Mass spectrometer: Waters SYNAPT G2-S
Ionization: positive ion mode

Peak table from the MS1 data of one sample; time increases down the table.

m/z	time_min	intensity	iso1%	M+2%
848.546	11.89	4.1e3	56	12
163.069	11.89	2.9e3	14	-
325.212	11.89	2.1e3	25	-
978.427	11.89	7.2e2	62	-
804.516	11.93	3.9e3	46	-
760.487	11.93	1.9e3	45	-
371.188	11.93	8.7e2	-	-
962.454	11.93	7.0e2	68	-
309.202	11.93	5.5e2	-	-
263.234	11.93	4.9e2	-	-
467.233	11.95	1.3e3	-	-
716.460	11.95	1.0e3	-	-
805.515	11.95	5.2e2	-	-
399.255	11.99	2.7e4	-	-
505.193	11.99	1.1e4	25	12
421.238	11.99	1.1e4	17	-
489.218	11.99	8.4e3	24	-
395.210	11.99	7.4e3	23	-
437.212	11.99	7.2e3	-	-
299.160	11.99	5.1e3	-	-
484.262	11.99	2.6e3	39	-
177.085	11.99	2.3e3	-	-
225.108	11.99	1.7e3	-	-
199.068	11.99	1.3e3	-	-
161.089	11.99	9.3e2	-	-
401.260	11.99	7.5e2	-	-
225.087	11.99	4.7e2	-	-
335.126	12.02	6.8e4	17	-
351.101	12.02	2.8e4	15	-
149.016	12.02	1.3e4	9	-
313.234	12.02	2.1e3	-	-
91.047	12.02	2.0e3	-	-
329.210	12.02	1.3e3	-	-
269.206	12.02	1.3e3	-	-
251.160	12.02	6.2e2	-	-
273.162	12.02	4.4e2	-	-
219.170	12.07	1.0e3	-	-
361.235	12.07	7.0e2	-	-
388.396	12.12	2.6e3	-	-
277.211	12.14	7.0e2	-	-
217.097	12.14	4.8e2	-	-
135.073	12.14	4.7e2	-	-
301.140	12.17	2.1e4	14	-
273.182	12.19	3.1e3	-	-
317.114	12.19	2.9e3	17	-
163.032	12.19	1.1e3	-	-
340.395	12.27	4.5e2	-	-
191.137	12.29	1.0e3	-	-
214.212	12.30	7.8e2	-	-
181.116	12.30	5.1e2	-	-
746.550	12.31	2.5e3	34	12
702.521	12.33	3.4e3	30	7
703.520	12.33	1.4e3	16	-
723.449	12.33	7.8e2	-	-
575.115	12.37	8.3e3	30	-
613.073	12.37	5.4e3	28	-
597.098	12.37	4.8e3	25	-
658.493	12.37	4.6e3	41	-
592.144	12.37	3.6e3	32	-
679.424	12.37	8.9e2	-	-
620.175	12.37	8.9e2	-	-
663.450	12.37	5.7e2	-	-
270.099	12.37	5.7e2	-	-
659.186	12.37	5.5e2	-	-
378.262	12.37	5.3e2	-	-
614.464	12.40	6.1e3	31	-
570.434	12.40	6.0e3	23	-
591.365	12.40	1.2e3	27	-
635.394	12.40	9.4e2	30	-
553.407	12.40	8.6e2	-	-
810.596	12.40	6.6e2	50	-
810.581	12.40	4.5e2	73	-
526.405	12.43	4.1e3	25	-
766.556	12.43	1.6e3	-	-
509.379	12.43	7.1e2	-	-
531.361	12.43	5.3e2	-	-
227.196	12.48	2.9e3	16	-
482.376	12.48	1.3e3	-	-
122.064	12.48	9.9e2	-	-
487.332	12.48	8.9e2	-	-
483.380	12.48	7.3e2	-	-
109.068	12.48	5.2e2	-	-
457.283	12.48	4.6e2	-	-
722.527	12.49	9.7e2	-	-
161.076	12.49	6.7e2	-	-
421.321	12.49	6.2e2	-	-
465.350	12.49	6.0e2	29	-
503.305	12.49	5.5e2	-	-
228.228	12.51	1.4e3	-	-
678.499	12.51	1.3e3	-	-
634.469	12.52	1.5e3	38	-
399.276	12.52	6.8e2	-	-
369.353	12.52	6.1e2	-	-
639.419	12.52	4.5e2	-	-
327.254	12.53	4.6e2	-	-
590.441	12.55	1.7e3	36	-
269.245	12.56	5.0e2	-	-
283.222	12.57	2.5e3	22	-
546.412	12.57	1.8e3	37	-
327.251	12.57	1.6e3	-	-
